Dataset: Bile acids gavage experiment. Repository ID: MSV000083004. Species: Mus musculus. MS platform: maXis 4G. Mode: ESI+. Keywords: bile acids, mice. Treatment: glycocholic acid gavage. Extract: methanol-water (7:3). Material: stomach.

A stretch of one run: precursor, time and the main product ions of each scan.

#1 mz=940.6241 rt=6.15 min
516.3057 , 100 / 518.3225 , 33 / 517.3110 , 24 / 519.3270 , 16 / 104.1085 , 13 / 457.2249 , 8 / 476.3070 , 7 / 494.3280 , 5 / 540.3082 , 4 / 520.3332 , 4 / 454.3273 , 4 / 496.2498 , 3 / 184.0691 , 3 / 238.2528 , 3 / 216.0663 , 3 / 516.2088 , 3 / 520.2655 , 3 / 221.1073 , 3 / 458.2256 , 3 / 445.2902 , 2 / 359.1151 , 2 / 612.1051 , 2

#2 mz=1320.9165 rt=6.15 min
476.3116 , 100 / 474.2943 , 49 / 477.3166 , 25 / 454.3264 , 11 / 475.2993 , 11 / 516.3040 , 10 / 494.3205 , 8 / 478.3101 , 8 / 410.2607 , 8 / 104.1090 , 7 / 455.3380 , 7 / 540.3004 , 5 / 452.2811 , 5 / 898.6011 , 5 / 896.5994 , 5 / 517.3065 , 4 / 311.2588 , 3 / 594.3693 , 3 / 163.0476 , 3 / 630.3176 , 3 / 454.2911 , 3 / 518.3498 , 3

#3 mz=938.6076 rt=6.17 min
516.3038 , 100 / 517.3047 , 26 / 457.2278 , 13 / 518.3181 , 8 / 104.1073 , 8 / 494.3188 , 4 / 184.0745 , 2

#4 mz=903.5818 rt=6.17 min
516.3032 , 100 / 494.3213 , 88 / 452.3130 , 53 / 104.1075 , 28 / 495.3272 , 26 / 457.2329 , 19 / 184.0743 , 18 / 453.3160 , 14 / 454.3308 , 14 / 476.3054 , 10 / 517.3047 , 6 / 474.2862 , 4 / 455.3253 , 3 / 311.2506 , 3 / 474.2561 , 3 / 120.0828 , 2 / 496.3281 , 2 / 477.3084 , 2

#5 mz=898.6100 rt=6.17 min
474.2924 , 100 / 494.3201 , 46 / 516.3048 , 43 / 104.1079 , 39 / 476.3083 , 39 / 452.3029 , 24 / 415.2201 , 23 / 475.2960 , 13 / 184.0683 , 13 / 477.3140 , 12 / 517.3091 , 11 / 475.2677 , 9 / 504.3026 , 9 / 874.8001 , 9 / 457.2411 , 8 / 518.3085 , 6 / 505.3163 , 6 / 185.1244 , 6 / 495.3198 , 6 / 238.2562 , 6 / 621.3093 , 5 / 454.3463 , 5

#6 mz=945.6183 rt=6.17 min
494.3228 , 100 / 452.3131 , 57 / 495.3255 , 25 / 454.3247 , 14 / 104.1075 , 12 / 453.3202 , 12 / 945.6285 , 12 / 184.0723 , 9 / 474.2924 , 8 / 516.3058 , 7 / 496.3375 , 5 / 517.3048 , 5 / 597.4167 , 3 / 455.3298 , 2

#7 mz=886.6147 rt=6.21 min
494.3219 , 100 / 495.3251 , 24 / 184.0729 , 12 / 104.1081 , 8 / 496.3294 , 4 / 476.3120 , 3 / 516.3050 , 2

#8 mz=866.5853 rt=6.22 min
474.2944 , 100 / 475.3033 , 26 / 415.2224 , 19 / 476.3168 , 17 / 104.1092 , 12 / 337.2698 , 12 / 473.2415 , 9 / 516.3106 , 6 / 494.3311 , 6 / 477.3106 , 6 / 184.0732 , 5 / 417.2351 , 5 / 475.2509 , 5 / 478.2893 , 4 / 416.2266 , 4 / 416.2824 , 4 / 517.3102 , 3 / 86.0974 , 3 / 357.2864 , 2 / 437.2642 , 2 / 445.2866 , 2

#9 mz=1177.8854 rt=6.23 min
357.2758 , 100 / 785.5922 , 61 / 375.2883 , 57 / 358.2785 , 24 / 786.5900 , 23 / 376.2851 , 14 / 516.3073 , 12 / 359.2783 , 8 / 494.3195 , 7 / 767.5841 , 7 / 474.3027 , 6 / 393.2958 , 6 / 787.6033 , 5 / 393.2589 , 5 / 783.5714 , 5 / 782.5776 , 5 / 517.3025 , 4 / 339.2671 , 4 / 475.2355 , 4 / 391.2084 , 3 / 184.0735 , 3 / 415.2458 , 3

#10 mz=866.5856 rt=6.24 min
337.2711 , 100 / 474.2916 , 55 / 478.2903 , 21 / 476.3083 , 17 / 104.1078 , 11 / 415.2214 , 10 / 475.2957 , 7 / 516.3004 , 6 / 479.2920 , 6 / 184.0733 , 6 / 494.3296 , 5 / 357.2735 , 4 / 474.2386 , 4 / 263.2347 , 4 / 518.3145 , 3 / 517.3023 , 3 / 287.1062 , 3 / 500.2687 , 3 / 457.2333 , 3 / 729.3211 , 3 / 353.1834 , 3 / 452.2986 , 3

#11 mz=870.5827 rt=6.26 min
337.2704 , 100 / 478.2872 , 22 / 338.2771 , 18 / 516.2999 , 5 / 339.2682 , 4 / 500.2706 , 4 / 216.0607 , 3 / 479.2950 , 3 / 457.2324 , 2 / 393.2532 , 2 / 476.3064 , 2

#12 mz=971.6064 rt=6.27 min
494.3205 , 100 / 184.0748 , 38 / 495.3277 , 30 / 516.3062 , 25 / 104.1091 , 24 / 542.3213 , 13 / 520.3428 , 9 / 496.3246 , 9 / 476.3091 , 9 / 482.3237 , 8 / 495.2781 , 7 / 411.2025 , 7 / 256.1551 , 7 / 483.3118 , 7 / 495.1657 , 7 / 521.3437 , 7 / 386.1157 , 6 / 580.1856 , 6 / 481.3359 , 6 / 268.2283 , 6 / 519.3240 , 6 / 596.2549 , 5

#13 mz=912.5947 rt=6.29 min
542.3198 , 100 / 543.3246 , 30 / 483.2456 , 27 / 184.0727 , 25 / 520.3389 , 22 / 521.3409 , 8 / 484.2498 , 7 / 146.9817 , 6 / 544.3287 , 4 / 337.2683 , 3

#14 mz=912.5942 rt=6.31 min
542.3187 , 100 / 543.3221 , 28 / 483.2449 , 26 / 184.0727 , 20 / 520.3372 , 17 / 484.2503 , 6 / 544.3261 , 6 / 521.3434 , 4 / 146.9821 , 4

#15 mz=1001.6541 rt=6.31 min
184.0718 , 100 / 520.3374 , 92 / 482.3205 , 49 / 521.3422 , 39 / 483.3261 , 13 / 185.0732 , 12 / 542.3192 , 12 / 1001.6530 , 11 / 480.3368 , 11 / 104.1082 , 10 / 361.2753 , 7 / 522.3392 , 7 / 502.3272 , 7 / 543.3263 , 6 / 478.2978 , 6 / 566.3171 , 6 / 504.3042 , 5 / 385.2668 , 5 / 386.2759 , 4 / 362.2745 , 4 / 524.2731 , 3 / 481.3389 , 3

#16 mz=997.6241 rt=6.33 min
520.3389 , 100 / 184.0729 , 75 / 521.3413 , 27 / 522.3491 , 5 / 542.3233 , 5 / 185.0758 , 4 / 566.3179 , 3 / 500.2785 , 3 / 478.3094 , 3 / 482.3173 , 3 / 522.2473 , 2 / 479.2924 , 2

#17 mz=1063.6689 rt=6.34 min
184.0713 , 100 / 520.3387 , 64 / 544.3348 , 62 / 478.2885 , 40 / 590.3181 , 30 / 542.3245 , 27 / 566.3223 , 24 / 545.3410 , 19 / 584.3684 , 17 / 543.3336 , 15 / 1063.6653 , 14 / 568.3361 , 14 / 479.2965 , 13 / 521.3397 , 12 / 567.3239 , 12 / 482.3163 , 10 / 591.3206 , 10 / 1061.6669 , 10 / 569.3400 , 9 / 460.2723 , 8 / 516.3036 , 8 / 504.2945 , 8

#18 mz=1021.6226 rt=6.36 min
542.3218 , 100 / 520.3380 , 53 / 544.3374 , 35 / 184.0732 , 31 / 543.3239 , 31 / 521.3419 , 13 / 104.1084 , 12 / 545.3448 , 7 / 483.2470 , 7 / 478.3285 , 3 / 484.2604 , 3

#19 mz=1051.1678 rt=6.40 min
520.3376 , 100 / 1039.6694 , 43 / 542.3223 , 38 / 1040.6779 , 29 / 521.3433 , 28 / 543.3163 , 10 / 1041.6772 , 9 / 104.1084 , 8 / 522.3401 , 6 / 544.3205 , 4 / 1042.6733 , 3 / 590.3091 , 3 / 568.3376 , 3 / 184.0747 , 3 / 523.3476 , 2

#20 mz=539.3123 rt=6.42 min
483.2471 , 100 / 104.1085 , 47 / 484.2488 , 8 / 146.9801 , 6 / 337.2711 , 3 / 86.0979 , 3

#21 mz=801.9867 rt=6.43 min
542.3226 , 100 / 104.1084 , 30 / 543.3212 , 24 / 520.3362 , 21 / 544.3273 , 14 / 483.2448 , 10 / 566.3243 , 8 / 490.3290 , 5 / 590.3291 , 4 / 184.0724 , 4 / 455.2911 , 4 / 483.2882 , 3 / 568.3343 , 3 / 104.1421 , 3 / 567.3356 , 3 / 545.3351 , 3 / 86.1021 , 3 / 521.3479 , 3 / 105.1137 , 3 / 103.0541 , 3 / 623.4388 , 3 / 354.2684 , 3

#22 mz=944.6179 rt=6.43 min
520.3384 , 100 / 521.3425 , 26 / 184.0731 , 11 / 104.1074 , 7 / 542.3188 , 6 / 522.3388 , 6 / 502.3264 , 5 / 468.3383 , 4 / 543.3304 , 2

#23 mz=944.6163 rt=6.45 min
520.3375 , 100 / 521.3409 , 31 / 184.0709 , 15 / 104.1084 , 10 / 542.3236 , 8 / 466.3277 , 6 / 522.3438 , 4 / 502.3337 , 4 / 543.3257 , 4 / 478.3114 , 3 / 520.2536 , 2 / 468.3346 , 2

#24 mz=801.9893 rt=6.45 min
542.3199 , 100 / 104.1090 , 24 / 520.3385 , 23 / 543.3402 , 15 / 544.3244 , 15 / 184.0712 , 9 / 489.3164 , 8 / 483.2423 , 7 / 321.1996 , 6 / 424.2765 , 6 / 490.3141 , 6 / 86.1021 , 5 / 566.3333 , 5 / 446.2545 , 5 / 545.3250 , 5 / 399.2219 , 5 / 354.3564 , 5 / 355.2955 , 4 / 335.2251 , 4

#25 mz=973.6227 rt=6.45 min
520.3384 , 100 / 521.3388 , 32 / 542.3177 , 28 / 184.0726 , 19 / 104.1085 , 14 / 466.3272 , 13 / 543.3135 , 8 / 522.3459 , 7 / 468.3481 , 5 / 520.2640 , 4 / 496.3419 , 4 / 105.1155 , 3 / 530.3173 , 3 / 546.3490 , 3 / 488.3020 , 3 / 490.3313 , 3 / 467.3413 , 2 / 508.3335 , 2 / 120.0805 , 2 / 483.2497 , 2 / 502.3286 , 2 / 568.3373 , 2

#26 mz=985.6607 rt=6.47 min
520.3370 , 100 / 466.3269 , 82 / 518.3173 , 62 / 521.3403 , 33 / 184.0733 , 27 / 104.1074 , 26 / 467.3305 , 19 / 985.6524 , 16 / 542.3180 , 16 / 488.3107 , 12 / 522.3367 , 12 / 519.3246 , 12 / 496.3351 , 10 / 468.3429 , 9 / 508.3422 , 7 / 459.2542 , 7 / 489.3192 , 7 / 490.3047 , 5 / 509.3362 , 4 / 530.3236 , 4 / 502.3272 , 4 / 483.2425 , 4

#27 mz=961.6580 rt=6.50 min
184.0721 , 100 / 496.3383 , 75 / 466.3317 , 30 / 497.3392 , 29 / 518.3195 , 17 / 185.0795 , 9 / 104.1082 , 7 / 467.3307 , 6 / 498.3473 , 5 / 961.6600 , 5 / 542.3328 , 3 / 363.2922 , 3 / 506.3395 , 3 / 519.3245 , 3 / 468.3347 , 2 / 508.3373 , 2 / 478.3280 , 2 / 460.2574 , 2 / 488.3029 , 2 / 499.3543 , 2

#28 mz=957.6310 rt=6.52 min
184.0730 , 100 / 496.3355 , 69 / 497.3421 , 21 / 104.1094 , 17 / 518.3257 , 14 / 508.3445 , 12 / 313.2733 , 12 / 498.2560 , 10 / 476.2748 , 8 / 363.2756 , 7 / 506.2560 , 6 / 592.3285 , 6 / 506.3600 , 6 / 504.3455 , 6 / 507.3663 , 5 / 466.3300 , 5 / 498.3369 , 5 / 477.2679 , 4 / 590.3160 , 4 / 454.2832 , 4 / 185.0784 , 4 / 186.0791 , 4

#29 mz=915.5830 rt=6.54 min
454.2923 , 100 / 462.2970 , 96 / 313.2720 , 58 / 455.2952 , 25 / 463.3017 , 24 / 436.2793 , 21 / 466.3249 , 21 / 476.2715 , 15 / 542.3265 , 13 / 444.2836 , 11 / 314.2744 , 10 / 518.3197 , 10 / 308.2930 , 8 / 543.3182 , 8 / 483.2506 , 7 / 104.1089 , 7 / 393.2321 , 6 / 477.2747 , 5 / 198.0500 , 5 / 464.3050 , 5 / 496.3496 , 5 / 216.0621 , 4

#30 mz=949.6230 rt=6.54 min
496.3366 , 100 / 184.0724 , 41 / 497.3410 , 22 / 498.2539 , 7 / 478.3249 , 4 / 518.3139 , 4 / 104.1054 , 4 / 476.2741 , 4 / 498.3405 , 3 / 185.0772 , 2

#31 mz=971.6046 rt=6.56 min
518.3196 , 100 / 519.3223 , 28 / 496.3406 , 12 / 459.2473 , 9 / 520.3333 , 8 / 104.1066 , 8 / 184.0750 , 3 / 497.3418 , 3

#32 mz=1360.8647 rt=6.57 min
454.2920 , 100 / 455.2957 , 46 / 496.3404 , 26 / 907.5738 , 15 / 908.5693 , 11 / 454.2324 , 10 / 456.2978 , 7 / 497.3473 , 6 / 518.3132 , 5 / 454.1891 , 5 / 387.2292 , 4 / 806.5411 , 3 / 991.6839 , 3

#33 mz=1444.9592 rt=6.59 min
991.6683 , 100 / 992.6752 , 54 / 993.6756 , 15 / 496.3345 , 5 / 994.6866 , 4 / 497.3336 , 2

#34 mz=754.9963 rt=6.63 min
518.3192 , 100 / 496.3386 , 93 / 519.3239 , 26 / 497.3409 , 25 / 104.1073 , 16 / 459.2480 , 10 / 184.0735 , 9 / 520.3271 , 5 / 460.2499 , 4 / 498.3432 , 4 / 478.3269 , 4

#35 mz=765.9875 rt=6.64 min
518.3202 , 100 / 519.3235 , 29 / 104.1084 , 23 / 496.3359 , 15 / 459.2472 , 11 / 184.0743 , 9 / 522.3602 , 5 / 520.3245 , 4 / 497.3414 , 4 / 460.2496 , 3 / 544.3322 , 2

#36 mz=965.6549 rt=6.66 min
496.3393 , 100 / 497.3405 , 28 / 184.0727 , 22 / 522.3506 , 7 / 104.1086 , 7 / 518.3176 , 6 / 498.3357 , 5 / 523.3515 , 3 / 519.3150 , 3 / 478.3343 , 3 / 258.1049 , 2

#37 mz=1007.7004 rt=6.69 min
258.1082 , 100 / 496.3371 , 97 / 518.3196 , 58 / 184.0715 , 44 / 480.3456 , 31 / 104.1087 , 25 / 497.3402 , 18 / 519.3189 , 14 / 570.3428 , 12 / 523.3593 , 11 / 1007.7075 , 10 / 522.3530 , 10 / 259.1130 , 10 / 544.3351 , 9 / 459.2452 , 8 / 520.3223 , 6 / 481.3426 , 6 / 438.2953 , 6 / 498.3409 , 6 / 571.3600 , 5 / 185.0772 , 5 / 753.4404 , 5

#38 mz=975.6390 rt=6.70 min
496.4319 , 100 / 497.4359 , 26 / 482.4523 , 19 / 104.1281 , 7 / 184.1075 , 6 / 518.4220 , 4 / 498.4370 , 4 / 483.4529 , 3 / 478.4207 , 3

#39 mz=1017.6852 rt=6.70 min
496.4327 , 100 / 522.4534 , 76 / 518.4186 , 48 / 184.1076 , 34 / 497.4387 , 27 / 523.4568 , 24 / 104.1282 , 21 / 438.3766 , 11 / 504.4404 , 10 / 519.4221 , 10 / 1014.8524 , 7 / 520.4257 , 6 / 498.4373 , 5 / 459.3365 , 5 / 439.3828 , 4 / 482.4556 , 4 / 502.3843 , 4 / 505.4451 , 4 / 1013.8397 , 4 / 524.4608 , 3 / 544.4428 , 3 / 1015.8779 , 3

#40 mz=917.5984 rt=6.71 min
480.3983 , 100 / 482.4511 , 95 / 438.3799 , 53 / 339.3529 , 44 / 481.4019 , 25 / 462.3845 , 24 / 483.4542 , 19 / 439.3828 , 13 / 340.3559 , 12 / 104.1274 , 6 / 463.3881 , 6 / 419.3333 , 5 / 460.3658 , 4 / 420.3637 , 4 / 284.3476 , 4 / 440.3921 , 3 / 216.1035 , 3 / 266.3318 , 3 / 496.4307 , 3 / 308.3525 , 2 / 341.3594 , 2 / 198.0901 , 2

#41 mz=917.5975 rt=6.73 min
482.5423 , 100 / 480.4898 , 54 / 438.4630 , 28 / 339.4165 , 23 / 483.5460 , 21 / 481.4945 , 13 / 462.4715 , 11 / 439.4683 , 7 / 340.4204 , 5 / 419.4115 , 2 / 463.4749 , 2 / 484.5500 , 2

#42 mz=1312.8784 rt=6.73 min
438.4623 , 100 / 875.9218 , 86 / 876.9252 , 43 / 439.4656 , 25 / 877.9290 , 11 / 440.4739 , 5

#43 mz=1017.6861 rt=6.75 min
522.5527 , 100 / 496.5268 , 96 / 523.5587 , 31 / 497.5323 , 26 / 184.1446 , 10 / 544.5438 , 8 / 498.5316 , 8 / 480.5311 , 7 / 504.5298 , 5 / 482.5521 , 5 / 524.5573 , 3 / 502.5177 , 3 / 478.5116 , 3 / 545.5517 , 3 / 505.5396 , 3 / 438.4651 , 2 / 496.4507 , 2 / 625.6913 , 2 / 258.2086 , 2

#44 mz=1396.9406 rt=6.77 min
522.4526 , 100 / 523.4567 , 28 / 480.4346 , 20 / 959.8638 , 8 / 481.4379 , 6 / 960.8610 , 5 / 524.4592 , 4 / 482.4484 , 3 / 961.8837 , 3

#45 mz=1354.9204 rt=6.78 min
480.4344 , 100 / 481.4373 , 24 / 482.4466 , 14 / 917.8087 , 10 / 918.8142 , 6 / 483.4531 , 3

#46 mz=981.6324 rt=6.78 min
544.4399 , 100 / 502.4206 , 99 / 104.1282 , 32 / 503.4246 , 31 / 545.4440 , 27 / 480.4359 , 20 / 504.4318 , 19 / 522.4533 , 14 / 485.3567 , 10 / 482.4465 , 9 / 443.3367 , 9 / 481.4391 , 9 / 546.4423 , 7 / 496.4324 , 5 / 444.3392 , 4 / 483.4508 , 4 / 184.1063 , 4 / 505.4438 , 4 / 445.3549 , 3 / 977.8815 , 3 / 583.5583 , 3 / 523.4592 , 2

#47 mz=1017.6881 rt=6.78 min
522.4524 , 100 / 496.4333 , 61 / 104.1280 , 31 / 502.4203 , 29 / 523.4554 , 28 / 544.4442 , 22 / 480.4375 , 16 / 497.4376 , 14 / 184.1069 , 12 / 545.4417 , 9 / 504.4348 , 8 / 524.4600 , 7 / 481.4342 , 7 / 498.4398 , 6 / 482.4414 , 6 / 478.4170 , 5 / 503.4255 , 5 / 185.1135 , 4 / 536.4695 , 3 / 443.3251 , 3 / 485.3513 , 3 / 1002.8802 , 3

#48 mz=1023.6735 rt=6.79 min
544.3365 , 100 / 502.3244 , 48 / 104.1078 , 33 / 545.3367 , 29 / 1023.6738 , 25 / 503.3276 , 16 / 485.2608 , 12 / 522.3552 , 11 / 443.2512 , 11 / 480.3437 , 9 / 504.3365 , 7 / 523.3542 , 5 / 546.3359 , 5 / 486.2637 , 3 / 444.2569 , 2

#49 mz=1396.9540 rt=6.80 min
522.3529 , 100 / 480.3417 , 61 / 959.6799 , 58 / 960.6858 , 29 / 523.3549 , 28 / 481.3459 , 19 / 961.6916 , 15 / 482.3577 , 6 / 524.3582 , 4 / 502.3340 , 3 / 1023.6586 , 3 / 104.1082 , 3 / 962.6927 , 2 / 438.3024 , 2 / 1001.6924 , 2

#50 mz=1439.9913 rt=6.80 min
959.6827 , 100 / 1001.6913 , 99 / 480.3409 , 86 / 522.3528 , 58 / 1002.7005 , 57 / 960.6816 , 52 / 481.3484 , 27 / 961.6895 , 19 / 1003.7062 , 14 / 523.3559 , 13 / 482.3526 , 12 / 962.6923 , 10 / 981.6627 , 8 / 1004.7186 , 6 / 960.6166 , 5 / 524.3646 , 4 / 502.3355 , 4 / 544.3315 , 3 / 483.3636 , 3 / 545.3318 , 3 / 982.6912 , 3 / 1003.6157 , 3

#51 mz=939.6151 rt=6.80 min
502.3236 , 100 / 503.3276 , 23 / 443.2484 , 18 / 104.1082 , 11 / 504.3322 , 10 / 480.3448 , 10 / 184.0682 , 2 / 481.3437 , 2 / 444.2596 , 2

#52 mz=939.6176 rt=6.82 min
502.3248 , 100 / 503.3255 , 29 / 480.3388 , 22 / 443.2462 , 12 / 104.1077 , 11 / 504.3300 , 9 / 444.2524 , 6 / 496.3452 , 4 / 438.2886 , 3 / 505.3477 , 3 / 439.3004 , 3 / 481.3406 , 3 / 482.3555 , 3 / 440.2304 , 2

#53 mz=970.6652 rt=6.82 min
480.3401 , 100 / 502.3211 , 56 / 481.3440 , 30 / 544.3317 , 27 / 522.3549 , 26 / 503.3248 , 21 / 482.3500 , 17 / 504.3278 , 11 / 531.2632 , 11 / 960.6727 , 10 / 959.6827 , 9 / 530.3137 , 8 / 545.3314 , 8 / 483.3592 , 8 / 496.3354 , 7 / 104.1079 , 6 / 523.3574 , 6 / 502.2629 , 6 / 531.3187 , 6 / 438.3022 , 6 / 518.3211 , 5 / 532.3532 , 5

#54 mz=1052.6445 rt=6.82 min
480.3412 , 100 / 481.3455 , 27 / 572.3665 , 12 / 482.3505 , 12 / 544.3292 , 9 / 104.1061 , 8 / 522.3472 , 6 / 502.3264 , 6 / 573.3739 , 3 / 523.3662 , 3 / 184.0770 , 2 / 539.3221 , 2 / 483.3625 , 2 / 438.3027 , 2

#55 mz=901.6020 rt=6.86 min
464.3115 , 100 / 438.2965 , 99 / 465.3117 , 34 / 439.2999 , 21 / 502.3185 , 17 / 420.2891 , 16 / 104.1082 , 15 / 530.3651 , 11 / 266.2830 , 10 / 466.3186 , 10 / 310.3106 , 10 / 446.3018 , 9 / 544.3347 , 8 / 447.3020 , 8 / 464.2594 , 8 / 292.2969 , 7 / 485.2562 , 6 / 155.0053 , 6 / 468.3023 , 6 / 471.2817 , 5 / 532.3305 , 5 / 284.2918 , 5

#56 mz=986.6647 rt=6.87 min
522.3539 , 100 / 523.3580 , 34 / 480.3405 , 31 / 502.3252 , 12 / 104.1084 , 9 / 184.0748 , 8 / 464.3134 , 8 / 481.3472 , 7 / 503.3270 , 6 / 524.3551 , 6 / 508.3744 , 5 / 504.3407 , 5 / 544.3379 , 4 / 510.3579 , 4 / 443.2514 , 3 / 509.3824 , 2 / 482.3510 , 2 / 545.3380 , 2

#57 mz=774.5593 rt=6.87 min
502.3284 , 100 / 443.2493 , 62 / 503.3304 , 28 / 104.1083 , 27 / 504.3433 , 18 / 444.2559 , 16 / 505.3390 , 5 / 480.3492 , 5 / 445.2622 , 4 / 184.0711 , 4 / 240.1033 , 3 / 485.2494 , 2 / 504.2881 , 2 / 86.0915 , 2 / 506.2950 , 2 / 553.2544 , 2

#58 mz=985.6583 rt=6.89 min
522.3519 , 100 / 480.3415 , 35 / 523.3525 , 24 / 502.3252 , 16 / 104.1076 , 13 / 481.3449 , 12 / 508.3748 , 12 / 184.0733 , 8 / 510.3522 , 8 / 503.3244 , 8 / 464.3103 , 8 / 544.3367 , 7 / 524.3613 , 5 / 509.3665 , 4 / 548.3588 , 4 / 532.3292 , 3 / 504.3382 , 3 / 518.3128 , 3 / 482.3540 , 3 / 466.3200 , 2 / 511.3578 , 2 / 443.2534 , 2

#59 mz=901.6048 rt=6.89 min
464.3056 , 100 / 438.2963 , 76 / 532.3345 , 31 / 465.3205 , 26 / 502.3262 , 19 / 439.3017 , 15 / 503.3246 , 14 / 530.3669 , 14 / 473.2643 , 12 / 533.3320 , 12 / 104.1096 , 12 / 424.3403 , 11 / 446.3031 , 11 / 443.2588 , 11 / 310.3128 , 11 / 292.2928 , 11 / 155.0093 , 8 / 510.3464 , 8 / 544.3256 , 8 / 284.2673 , 8 / 311.3069 , 8 / 570.3508 , 7

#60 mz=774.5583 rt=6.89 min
502.3246 , 100 / 443.2510 , 40 / 503.3228 , 18 / 184.0765 , 16 / 444.2526 , 16 / 104.1068 , 14 / 504.3296 , 12 / 445.2616 , 8 / 522.3560 , 4 / 443.3087 , 4 / 124.0863 , 4 / 532.3344 , 4 / 158.0807 , 3 / 216.9748 , 3 / 485.2699 , 3 / 268.9741 , 3 / 480.3403 , 3 / 464.3285 , 3 / 510.3289 , 3 / 327.1405 , 3 / 471.2817 , 3 / 530.3539 , 3
